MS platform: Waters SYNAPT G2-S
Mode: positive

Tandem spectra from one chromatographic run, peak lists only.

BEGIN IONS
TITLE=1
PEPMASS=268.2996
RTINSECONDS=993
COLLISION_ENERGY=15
100.942 103
106.066 189
119.087 110
135.133 96
145.099 123
159.208 98
167.085 103
184.034 160
190.842 275
190.907 120
197.053 213
199.244 130
241.068 200
268.300 999
END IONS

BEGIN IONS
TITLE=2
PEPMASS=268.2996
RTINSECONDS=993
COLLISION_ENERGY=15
93.071 73
132.055 78
138.091 68
174.089 73
181.027 85
193.066 153
193.932 78
197.044 211
213.039 58
222.103 63
225.036 121
241.063 73
241.071 180
268.300 999
END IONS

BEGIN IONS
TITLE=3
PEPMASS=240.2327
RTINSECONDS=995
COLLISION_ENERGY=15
71.033 395
80.080 357
90.860 465
97.955 465
102.023 581
107.089 430
142.074 314
155.976 500
184.032 325
200.107 337
232.792 418
236.014 430
237.045 627
240.233 999
END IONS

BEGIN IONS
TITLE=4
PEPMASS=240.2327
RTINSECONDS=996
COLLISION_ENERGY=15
81.070 304
85.065 608
88.955 340
119.088 411
129.071 768
141.069 358
167.066 644
178.935 322
184.089 340
186.067 429
221.141 394
226.046 823
226.079 501
240.230 999
END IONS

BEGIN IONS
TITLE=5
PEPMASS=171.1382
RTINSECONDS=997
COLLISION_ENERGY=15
50.903 845
140.034 999
146.071 615
159.104 615
END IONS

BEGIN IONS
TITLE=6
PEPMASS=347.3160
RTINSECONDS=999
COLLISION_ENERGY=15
99.047 396
128.058 706
152.067 276
155.060 327
180.095 431
180.115 672
189.070 515
195.165 551
220.086 689
242.066 551
244.117 999
250.254 896
299.195 655
333.278 517
END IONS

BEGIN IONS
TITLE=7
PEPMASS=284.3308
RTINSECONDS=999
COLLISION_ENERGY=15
75.993 42
83.880 40
112.014 49
119.090 41
120.935 59
128.063 42
144.865 43
213.075 49
213.090 49
221.875 50
236.032 50
259.862 43
275.301 61
284.330 999
END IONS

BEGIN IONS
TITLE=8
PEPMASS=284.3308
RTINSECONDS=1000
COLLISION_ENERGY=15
95.087 20
121.076 17
146.072 23
146.077 17
153.070 14
155.085 16
158.095 13
164.062 17
184.177 32
189.094 19
218.160 23
257.936 28
269.121 14
284.331 999
END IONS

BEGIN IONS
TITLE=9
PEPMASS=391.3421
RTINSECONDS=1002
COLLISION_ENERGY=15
68.014 526
121.030 732
131.087 446
141.072 661
190.854 635
199.169 797
234.241 999
260.987 391
337.027 797
346.753 580
359.016 446
364.360 661
373.697 351
380.084 364
END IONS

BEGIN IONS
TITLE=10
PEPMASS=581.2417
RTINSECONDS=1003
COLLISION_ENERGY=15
83.050 127
141.068 94
161.133 100
337.022 744
393.086 297
413.043 98
469.113 333
469.126 120
470.129 93
525.181 999
526.171 161
526.183 221
569.731 146
581.238 924
END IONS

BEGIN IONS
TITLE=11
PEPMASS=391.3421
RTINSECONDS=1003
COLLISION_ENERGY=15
83.052 88
121.030 123
133.007 103
134.097 105
149.024 999
162.108 90
198.939 114
322.303 138
337.020 105
337.854 76
338.024 155
359.861 91
374.164 100
377.154 82
END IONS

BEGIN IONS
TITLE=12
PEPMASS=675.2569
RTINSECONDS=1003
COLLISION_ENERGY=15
107.085 217
143.903 182
147.080 212
184.071 217
213.117 207
355.962 242
372.114 242
393.394 187
473.306 237
512.900 247
546.951 368
610.699 192
645.678 257
675.252 999
END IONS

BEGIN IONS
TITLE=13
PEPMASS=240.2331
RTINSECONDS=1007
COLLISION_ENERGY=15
57.932 178
85.101 167
97.103 250
137.094 117
142.161 150
152.059 144
156.079 134
159.070 134
180.935 100
189.006 228
203.115 128
213.036 239
226.075 117
240.233 999
END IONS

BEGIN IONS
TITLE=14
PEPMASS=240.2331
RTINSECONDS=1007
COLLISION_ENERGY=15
100.076 204
123.092 192
135.054 183
139.052 430
157.105 333
180.080 440
187.102 226
187.164 301
191.002 279
195.015 202
211.111 655
225.035 247
237.857 172
240.231 999
END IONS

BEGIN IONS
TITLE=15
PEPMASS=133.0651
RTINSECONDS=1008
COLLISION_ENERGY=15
65.036 999
118.036 739
118.041 999
END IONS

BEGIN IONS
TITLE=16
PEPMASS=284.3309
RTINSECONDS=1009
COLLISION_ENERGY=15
125.062 36
155.069 43
180.976 38
186.068 25
201.105 39
219.240 29
223.972 53
229.063 24
241.060 23
242.129 35
265.156 37
268.176 36
273.892 26
284.331 999
END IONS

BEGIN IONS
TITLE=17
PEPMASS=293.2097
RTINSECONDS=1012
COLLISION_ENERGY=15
63.966 93
74.928 133
79.057 136
95.085 223
104.028 98
112.023 101
130.012 93
180.851 145
222.938 182
233.163 133
260.146 191
263.220 130
279.834 116
293.208 999
END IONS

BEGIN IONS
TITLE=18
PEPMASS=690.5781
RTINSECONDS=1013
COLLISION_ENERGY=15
124.118 824
135.078 979
139.073 782
149.100 546
189.084 897
209.951 598
227.199 566
289.796 999
339.154 783
413.303 753
438.090 577
467.346 536
602.563 803
673.553 629
END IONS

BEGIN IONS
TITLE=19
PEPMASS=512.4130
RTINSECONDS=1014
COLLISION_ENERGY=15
86.881 467
123.085 196
227.202 359
270.809 403
285.237 224
286.801 247
314.796 771
359.796 485
390.458 217
402.803 204
404.793 999
410.137 213
422.477 203
441.530 291
END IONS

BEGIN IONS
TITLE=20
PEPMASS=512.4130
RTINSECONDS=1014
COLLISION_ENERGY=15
179.809 380
224.804 436
227.200 999
240.271 657
240.796 358
270.804 795
314.794 394
314.801 676
315.807 401
359.792 389
404.788 483
449.793 425
489.322 437
495.379 562
END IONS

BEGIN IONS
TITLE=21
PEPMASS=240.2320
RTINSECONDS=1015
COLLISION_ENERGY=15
55.080 631
89.038 661
111.100 386
115.072 397
120.908 692
129.049 549
133.991 610
141.069 346
149.184 701
160.048 732
167.902 356
203.090 356
225.038 671
240.233 999
END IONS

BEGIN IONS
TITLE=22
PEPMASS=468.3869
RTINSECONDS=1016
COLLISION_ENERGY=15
70.074 451
229.190 580
234.295 644
278.097 790
287.074 435
347.923 483
357.202 435
381.651 677
394.187 693
400.457 516
406.079 709
407.926 999
451.366 612
452.363 435
END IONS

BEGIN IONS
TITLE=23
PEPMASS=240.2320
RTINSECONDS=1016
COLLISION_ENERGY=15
94.067 267
112.080 475
123.080 188
156.058 188
159.078 356
163.089 188
178.078 475
186.134 247
192.981 208
202.136 307
225.037 287
226.082 196
228.048 198
240.235 999
END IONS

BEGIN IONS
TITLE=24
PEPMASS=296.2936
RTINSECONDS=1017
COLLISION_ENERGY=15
54.972 189
65.922 147
67.053 193
113.872 166
121.003 239
123.973 135
196.143 274
225.156 139
247.250 154
265.024 166
267.817 231
268.121 162
279.129 204
296.293 999
END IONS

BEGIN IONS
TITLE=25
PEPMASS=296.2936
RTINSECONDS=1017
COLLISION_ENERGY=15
76.883 235
92.963 101
107.085 158
143.079 101
165.087 148
177.142 134
191.001 158
192.987 316
205.017 115
205.102 148
216.051 144
227.837 110
268.252 187
296.295 999
END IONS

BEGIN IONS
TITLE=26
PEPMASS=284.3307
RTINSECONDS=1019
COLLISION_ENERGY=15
56.005 40
56.051 97
59.943 38
77.910 42
81.107 44
93.070 65
115.946 38
182.170 45
184.931 38
229.804 71
246.097 61
250.066 36
276.754 36
284.331 999
END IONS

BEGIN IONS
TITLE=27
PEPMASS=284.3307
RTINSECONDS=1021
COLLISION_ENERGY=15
109.103 31
117.069 27
118.067 27
122.100 26
129.072 27
140.912 28
158.927 61
185.044 52
211.072 41
213.146 54
225.074 106
225.768 28
268.104 32
284.331 999
END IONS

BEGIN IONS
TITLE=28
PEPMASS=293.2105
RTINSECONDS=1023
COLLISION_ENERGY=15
50.975 274
91.055 164
91.926 187
121.068 192
133.985 301
136.988 173
148.121 310
167.958 192
184.079 214
204.807 169
228.117 205
253.855 178
275.765 297
293.210 999
END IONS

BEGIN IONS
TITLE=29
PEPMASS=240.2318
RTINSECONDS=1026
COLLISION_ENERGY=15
77.009 432
84.959 352
118.072 409
122.046 580
131.941 373
134.988 409
169.049 546
169.947 421
178.943 625
179.000 489
184.875 330
188.163 694
227.116 398
240.231 999
END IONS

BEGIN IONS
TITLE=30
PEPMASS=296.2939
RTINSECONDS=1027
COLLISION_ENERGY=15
95.016 449
105.069 463
119.087 299
124.084 419
125.100 433
132.964 718
152.116 359
170.074 389
248.986 999
250.119 463
250.984 344
269.006 583
296.291 427
296.298 430
END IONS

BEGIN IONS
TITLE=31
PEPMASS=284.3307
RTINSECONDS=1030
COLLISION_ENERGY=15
68.095 33
75.914 27
108.090 32
121.918 34
167.033 37
180.893 27
197.864 31
210.217 54
213.896 29
216.126 27
254.092 80
257.307 38
268.084 31
284.331 999
END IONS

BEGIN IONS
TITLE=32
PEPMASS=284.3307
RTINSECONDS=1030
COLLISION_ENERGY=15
70.074 52
80.051 79
131.087 35
140.910 38
154.080 44
155.076 37
158.099 46
169.104 32
172.129 43
180.077 42
183.173 32
184.132 51
253.069 54
284.331 999
END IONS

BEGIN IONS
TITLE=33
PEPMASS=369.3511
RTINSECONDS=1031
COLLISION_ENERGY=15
67.055 270
88.106 402
95.868 360
117.067 429
135.119 259
147.117 999
159.116 328
243.210 275
246.138 259
259.247 296
269.267 545
340.055 270
348.798 259
369.349 582
END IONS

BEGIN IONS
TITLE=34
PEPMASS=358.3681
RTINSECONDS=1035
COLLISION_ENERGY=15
132.066 77
144.954 123
251.833 79
268.296 155
268.303 160
274.191 89
281.031 92
299.964 98
312.325 76
316.208 89
316.849 72
331.153 73
340.357 120
358.367 999
END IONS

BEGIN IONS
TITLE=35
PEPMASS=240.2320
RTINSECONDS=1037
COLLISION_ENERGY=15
59.090 300
63.067 649
90.945 687
107.072 271
112.914 300
123.116 308
139.835 271
150.951 581
167.862 455
169.817 813
193.018 349
197.042 407
225.086 261
240.233 999
END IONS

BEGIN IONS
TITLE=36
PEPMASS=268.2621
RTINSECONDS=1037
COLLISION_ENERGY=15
93.058 216
129.071 185
143.144 204
160.100 223
165.074 222
183.022 318
210.052 477
213.033 178
225.034 999
228.068 178
239.087 165
240.064 191
241.068 770
268.264 458
END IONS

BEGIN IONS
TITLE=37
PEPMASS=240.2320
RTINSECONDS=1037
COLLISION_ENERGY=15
68.052 338
109.101 306
131.084 242
140.119 338
143.084 370
154.079 290
156.070 242
159.114 467
161.029 370
165.069 709
169.077 516
186.080 322
237.069 451
240.232 999
END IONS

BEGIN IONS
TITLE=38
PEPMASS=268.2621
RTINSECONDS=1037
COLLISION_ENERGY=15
95.085 277
118.068 218
123.116 396
152.063 198
156.889 208
171.077 257
180.008 218
184.032 198
190.069 237
197.039 999
199.037 257
213.030 251
213.040 817
268.263 851
END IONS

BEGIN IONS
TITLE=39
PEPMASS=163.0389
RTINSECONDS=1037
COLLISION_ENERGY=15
92.024 715
105.033 726
106.052 696
132.056 999
135.045 484
136.106 545
163.042 878
END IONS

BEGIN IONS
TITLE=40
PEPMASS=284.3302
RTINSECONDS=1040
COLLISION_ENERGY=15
53.989 51
80.929 44
92.016 50
94.064 40
102.091 60
121.066 78
131.087 51
136.016 40
149.878 40
208.045 69
229.277 47
239.165 42
270.122 42
284.332 999
END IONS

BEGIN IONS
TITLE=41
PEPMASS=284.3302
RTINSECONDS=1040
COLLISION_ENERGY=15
67.057 41
87.104 47
107.089 24
124.089 25
159.067 27
159.117 36
161.097 70
161.102 27
178.912 28
199.111 37
200.093 30
243.100 34
269.228 25
284.330 999
END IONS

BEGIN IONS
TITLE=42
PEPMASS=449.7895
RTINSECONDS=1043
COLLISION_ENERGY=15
117.069 599
127.079 654
197.876 545
232.199 690
238.249 563
243.147 708
279.110 581
308.286 581
326.067 472
333.800 726
350.430 618
379.898 490
382.211 999
399.146 563
END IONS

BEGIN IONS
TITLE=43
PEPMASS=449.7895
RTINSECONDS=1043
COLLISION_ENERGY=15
69.071 999
183.208 977
183.803 673
185.112 608
224.802 500
227.204 695
242.130 541
245.140 868
270.183 782
323.276 521
385.939 521
391.308 977
434.280 847
445.947 521
END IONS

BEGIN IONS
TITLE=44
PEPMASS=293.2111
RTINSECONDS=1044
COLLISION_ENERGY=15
67.089 138
76.962 66
79.016 108
100.087 80
102.053 64
121.065 250
144.058 70
222.912 94
225.878 112
228.183 98
231.239 104
239.269 78
267.036 180
293.212 999
END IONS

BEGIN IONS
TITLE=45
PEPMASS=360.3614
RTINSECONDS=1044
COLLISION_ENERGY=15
54.951 242
86.894 221
91.054 587
192.085 232
197.097 232
234.887 350
268.297 365
269.302 321
291.051 190
291.738 211
329.173 190
331.789 232
334.821 211
360.366 999
END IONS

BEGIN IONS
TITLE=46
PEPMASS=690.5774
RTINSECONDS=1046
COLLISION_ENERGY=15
69.898 373
81.069 333
135.120 338
136.120 359
149.130 322
163.150 444
191.105 999
435.862 424
464.435 657
469.178 323
541.527 353
573.866 439
603.998 343
673.545 525
END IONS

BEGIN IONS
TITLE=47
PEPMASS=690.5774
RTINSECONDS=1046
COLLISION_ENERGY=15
135.079 533
135.084 591
149.131 559
151.072 460
183.802 484
187.107 460
189.091 593
191.107 718
444.754 460
453.332 780
551.988 429
673.555 799
673.570 536
685.147 999
END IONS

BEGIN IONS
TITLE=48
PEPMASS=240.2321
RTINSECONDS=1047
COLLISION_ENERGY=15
63.003 384
78.025 497
99.088 395
108.918 406
115.051 370
132.084 666
161.025 429
162.052 722
166.078 395
173.142 361
175.100 406
186.068 801
190.045 395
240.230 999
END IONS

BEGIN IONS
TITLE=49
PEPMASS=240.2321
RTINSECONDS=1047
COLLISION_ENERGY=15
74.932 195
100.939 116
112.075 109
123.942 156
129.070 83
140.996 127
167.086 51
185.133 91
203.028 62
210.006 83
228.099 62
240.231 999
END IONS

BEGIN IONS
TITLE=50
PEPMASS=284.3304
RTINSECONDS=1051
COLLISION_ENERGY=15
85.103 42
109.101 21
127.057 25
130.066 32
149.082 46
165.068 25
171.064 26
171.118 25
183.120 26
184.033 107
229.165 24
254.075 23
255.136 30
284.331 999
END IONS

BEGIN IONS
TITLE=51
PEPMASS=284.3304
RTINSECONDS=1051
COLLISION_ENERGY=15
91.056 39
136.098 29
147.082 25
148.087 35
151.113 35
161.094 28
187.103 22
200.929 33
209.105 25
240.128 28
258.311 23
268.088 25
268.297 66
284.332 999
END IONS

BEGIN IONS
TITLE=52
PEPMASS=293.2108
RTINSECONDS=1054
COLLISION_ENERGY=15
76.991 77
98.063 72
107.048 79
108.059 87
115.094 83
121.854 70
125.094 101
130.012 72
132.828 101
138.029 108
171.850 68
205.015 114
207.103 72
293.210 999
END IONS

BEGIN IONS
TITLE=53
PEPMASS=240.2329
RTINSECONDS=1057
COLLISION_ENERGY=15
69.905 888
93.978 571
94.001 824
100.102 618
105.068 777
131.946 632
138.023 999
155.862 571
178.780 571
188.971 888
191.048 634
205.011 586
208.994 586
240.235 875
END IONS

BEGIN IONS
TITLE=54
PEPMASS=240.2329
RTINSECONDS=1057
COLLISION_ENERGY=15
92.051 172
95.086 206
121.088 258
124.073 193
131.084 556
152.064 155
166.131 165
183.109 268
185.085 319
199.102 206
209.061 185
240.233 999
END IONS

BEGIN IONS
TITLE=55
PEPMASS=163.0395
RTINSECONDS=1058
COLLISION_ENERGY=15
79.088 357
92.027 404
100.865 357
105.031 666
117.944 880
131.142 928
134.034 357
135.120 999
139.866 636
163.038 571
END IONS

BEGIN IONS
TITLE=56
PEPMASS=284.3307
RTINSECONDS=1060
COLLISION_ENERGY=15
65.973 30
84.981 31
99.918 34
109.843 26
127.069 24
166.208 32
183.168 41
184.786 28
208.216 31
224.106 26
243.071 31
244.273 33
277.150 23
284.331 999
END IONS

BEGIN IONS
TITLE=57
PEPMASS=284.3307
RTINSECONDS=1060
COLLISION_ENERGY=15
67.081 19
81.069 18
85.104 36
98.981 34
134.078 24
166.072 18
186.026 35
224.112 46
235.954 26
236.049 19
239.087 35
241.140 30
266.130 17
284.330 999
END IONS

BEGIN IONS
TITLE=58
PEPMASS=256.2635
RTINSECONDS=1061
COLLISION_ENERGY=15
84.904 511
89.989 773
121.014 750
135.067 737
154.937 940
174.169 535
186.186 690
187.146 999
202.253 523
202.894 523
226.140 702
240.268 571
250.838 547
256.261 482
END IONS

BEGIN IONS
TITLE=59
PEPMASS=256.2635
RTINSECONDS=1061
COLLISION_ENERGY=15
129.067 158
129.071 131
136.074 127
145.069 104
153.007 185
175.077 127
175.190 131
184.803 136
208.895 208
216.136 199
217.096 122
241.108 104
250.817 109
256.265 999
END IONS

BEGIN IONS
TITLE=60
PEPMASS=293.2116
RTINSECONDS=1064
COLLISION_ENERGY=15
59.084 115
121.066 199
141.075 136
149.024 101
151.114 113
152.058 104
157.889 127
160.075 113
173.083 118
204.014 317
248.004 193
252.307 104
281.898 121
293.212 999
END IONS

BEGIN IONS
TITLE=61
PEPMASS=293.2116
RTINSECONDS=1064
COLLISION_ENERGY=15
123.056 56
123.082 46
123.915 91
132.964 46
161.133 100
176.129 93
177.125 84
177.132 134
182.057 46
185.080 106
194.095 64
265.022 102
267.034 168
293.211 999
END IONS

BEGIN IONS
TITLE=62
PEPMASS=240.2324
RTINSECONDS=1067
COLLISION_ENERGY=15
50.950 842
62.048 672
84.961 596
86.914 557
91.875 634
117.873 980
131.161 653
172.005 557
200.124 535
209.010 634
221.043 577
224.838 730
226.042 980
240.233 999
END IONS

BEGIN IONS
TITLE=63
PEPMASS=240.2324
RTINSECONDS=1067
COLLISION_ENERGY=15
103.044 65
128.062 58
142.828 87
147.076 62
147.119 129
183.177 96
185.078 71
193.180 142
238.181 87
240.229 999
END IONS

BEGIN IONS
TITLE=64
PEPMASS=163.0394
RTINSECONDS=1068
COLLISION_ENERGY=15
60.989 978
68.097 999
85.918 738
99.925 565
105.109 582
110.076 565
118.970 804
121.969 521
124.868 478
126.894 478
133.011 521
135.046 695
151.132 695
163.039 565
END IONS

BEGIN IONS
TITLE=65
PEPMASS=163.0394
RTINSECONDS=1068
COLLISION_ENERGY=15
63.044 922
105.033 845
121.091 819
126.828 461
147.092 512
163.040 999
END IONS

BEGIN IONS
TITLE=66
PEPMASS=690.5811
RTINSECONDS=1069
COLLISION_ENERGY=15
123.114 588
135.117 592
144.855 580
151.076 823
182.129 764
189.091 907
189.130 655
191.183 638
217.171 705
245.232 747
320.894 638
473.828 999
612.347 672
684.478 663
END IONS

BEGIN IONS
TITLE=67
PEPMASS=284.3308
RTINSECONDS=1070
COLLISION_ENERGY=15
50.927 70
54.931 43
96.880 46
102.115 59
129.074 50
149.126 48
174.106 41
188.853 51
198.089 46
205.042 67
234.293 47
241.071 38
275.283 38
284.331 999
END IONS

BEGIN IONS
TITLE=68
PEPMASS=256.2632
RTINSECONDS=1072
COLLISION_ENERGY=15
118.063 305
119.088 259
135.054 379
135.067 333
139.046 240
188.104 259
193.097 250
197.026 278
202.791 222
209.012 204
222.113 166
223.149 398
241.087 361
256.263 999
END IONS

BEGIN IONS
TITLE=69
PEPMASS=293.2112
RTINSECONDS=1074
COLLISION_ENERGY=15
77.037 157
81.065 220
86.123 148
111.131 220
112.061 148
148.995 297
154.111 172
163.059 148
170.151 239
187.113 244
230.119 148
278.841 158
281.827 191
293.207 999
END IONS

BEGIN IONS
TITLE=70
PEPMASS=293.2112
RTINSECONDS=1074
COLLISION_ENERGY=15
75.877 260
95.055 479
105.073 310
151.113 999
163.036 268
165.886 320
171.114 400
177.130 350
179.143 320
188.124 280
194.098 350
210.097 469
267.035 519
275.145 320
END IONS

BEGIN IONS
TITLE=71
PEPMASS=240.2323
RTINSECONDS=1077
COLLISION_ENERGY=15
59.048 114
113.927 140
115.057 278
117.048 157
119.001 128
125.898 121
128.064 150
131.049 136
135.057 214
153.068 178
155.069 321
181.102 142
233.958 136
240.233 999
END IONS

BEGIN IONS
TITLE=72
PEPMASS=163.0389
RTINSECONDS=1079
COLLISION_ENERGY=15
58.917 302
63.076 276
67.881 276
68.917 250
69.076 300
77.040 250
86.987 368
88.028 473
90.052 486
91.914 302
92.028 999
104.039 289
104.848 749
146.072 302
END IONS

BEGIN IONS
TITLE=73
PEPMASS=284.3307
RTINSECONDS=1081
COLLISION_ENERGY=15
64.018 76
135.118 71
173.051 62
180.082 85
188.985 73
202.891 81
205.081 66
215.034 80
241.194 69
255.121 69
255.876 67
260.225 80
284.327 798
284.335 999
END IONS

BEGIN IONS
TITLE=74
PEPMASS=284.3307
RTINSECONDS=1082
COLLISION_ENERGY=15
85.064 11
98.982 33
116.106 18
147.057 13
158.924 13
171.084 17
180.081 26
201.115 16
207.117 14
209.020 23
241.069 15
267.245 15
270.068 18
284.332 999
END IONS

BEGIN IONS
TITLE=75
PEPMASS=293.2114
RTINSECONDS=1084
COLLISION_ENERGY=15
79.918 146
134.123 160
144.159 113
152.060 190
158.022 149
160.157 121
160.870 124
191.845 163
228.044 138
237.151 127
266.798 152
282.238 152
289.852 121
293.209 999
END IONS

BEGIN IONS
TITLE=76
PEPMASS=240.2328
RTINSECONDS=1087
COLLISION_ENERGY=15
90.037 332
92.966 431
93.024 392
95.087 320
105.135 676
105.998 401
108.054 382
122.853 333
183.896 304
191.134 313
197.809 411
199.965 392
209.098 411
240.231 999
END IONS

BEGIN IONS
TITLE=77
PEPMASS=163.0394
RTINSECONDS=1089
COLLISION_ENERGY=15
58.961 595
68.984 809
73.027 500
101.055 357
102.017 452
107.086 547
118.957 357
123.876 398
137.070 619
154.098 999
158.979 738
END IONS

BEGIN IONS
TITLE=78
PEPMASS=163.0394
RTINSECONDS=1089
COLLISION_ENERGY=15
66.284 212
77.039 296
79.832 288
125.778 651
134.682 212
142.233 257
142.543 590
163.042 999
END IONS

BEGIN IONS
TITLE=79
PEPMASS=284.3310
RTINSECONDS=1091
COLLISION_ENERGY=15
53.003 19
99.055 19
107.947 17
129.861 22
149.069 21
152.065 26
173.079 28
205.192 25
213.920 25
235.107 20
237.044 21
243.099 19
269.067 21
284.331 999
END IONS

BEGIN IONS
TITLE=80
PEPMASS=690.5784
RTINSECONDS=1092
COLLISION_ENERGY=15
131.855 494
135.118 732
149.133 665
177.093 999
189.094 607
191.102 500
191.108 624
191.179 618
205.198 561
215.181 475
299.195 551
618.185 475
634.794 513
658.105 523
END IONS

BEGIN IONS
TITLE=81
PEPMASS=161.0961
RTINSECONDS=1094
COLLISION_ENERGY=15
92.025 555
105.031 527
106.074 389
118.041 416
120.020 999
121.088 555
124.144 999
131.070 777
135.044 520
END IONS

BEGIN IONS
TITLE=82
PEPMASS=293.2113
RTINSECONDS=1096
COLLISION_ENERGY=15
101.980 543
121.066 854
146.826 492
150.101 466
219.002 440
233.845 673
238.070 530
239.130 466
250.866 453
258.188 673
266.860 453
267.038 787
273.225 427
293.209 999
END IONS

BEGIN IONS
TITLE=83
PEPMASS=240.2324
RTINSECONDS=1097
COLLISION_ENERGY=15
53.978 258
68.064 243
84.931 331
104.021 165
112.945 292
168.042 146
172.113 263
180.070 243
190.151 165
199.142 161
212.838 151
215.147 190
237.986 151
240.233 999
END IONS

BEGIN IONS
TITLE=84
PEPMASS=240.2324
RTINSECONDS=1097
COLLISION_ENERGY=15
81.072 238
96.046 999
119.078 522
134.096 262
149.047 500
157.100 296
167.083 333
169.102 250
196.124 226
208.035 369
208.799 333
226.078 274
END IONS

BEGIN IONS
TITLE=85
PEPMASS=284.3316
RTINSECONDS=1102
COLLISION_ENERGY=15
110.100 59
120.089 35
131.084 38
171.075 33
177.096 63
180.086 34
192.213 40
193.924 43
214.248 47
234.121 55
241.066 35
248.248 35
249.048 38
284.332 999
END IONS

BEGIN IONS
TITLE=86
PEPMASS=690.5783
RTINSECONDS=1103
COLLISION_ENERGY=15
149.132 999
153.090 730
163.153 440
177.090 749
185.095 605
191.110 555
205.123 953
219.137 355
220.143 346
223.098 618
225.161 789
483.041 309
641.287 335
674.555 387
END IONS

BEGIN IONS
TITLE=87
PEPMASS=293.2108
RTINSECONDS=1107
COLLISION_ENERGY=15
51.941 108
61.999 110
74.969 121
81.072 97
81.957 112
99.020 104
121.066 196
183.067 148
214.153 110
233.096 115
248.993 251
253.802 97
273.813 97
293.209 999
END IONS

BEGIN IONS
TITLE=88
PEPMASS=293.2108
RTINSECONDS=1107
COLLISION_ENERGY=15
63.086 91
71.088 52
107.050 55
117.071 37
151.107 40
153.072 61
155.044 37
193.106 44
195.076 53
201.883 61
203.091 37
210.996 53
229.171 42
293.211 999
END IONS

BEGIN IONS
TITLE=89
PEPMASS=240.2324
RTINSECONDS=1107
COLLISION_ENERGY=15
52.008 259
83.962 418
93.027 303
99.012 252
103.091 230
118.079 317
135.081 411
142.064 238
149.922 252
184.118 288
194.016 223
200.846 627
214.215 252
240.233 999
END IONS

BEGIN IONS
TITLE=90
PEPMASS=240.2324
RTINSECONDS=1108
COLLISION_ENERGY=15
57.069 72
91.054 89
105.132 114
108.081 97
125.097 89
151.949 119
154.067 72
163.076 89
196.085 131
197.081 165
211.018 136
211.918 114
220.151 76
240.231 999
END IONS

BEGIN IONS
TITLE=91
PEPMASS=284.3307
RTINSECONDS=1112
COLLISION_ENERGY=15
61.885 46
81.874 37
97.101 53
107.926 52
121.867 75
134.112 71
171.901 55
186.062 73
196.034 54
205.995 36
208.124 45
218.180 70
271.334 48
284.331 999
END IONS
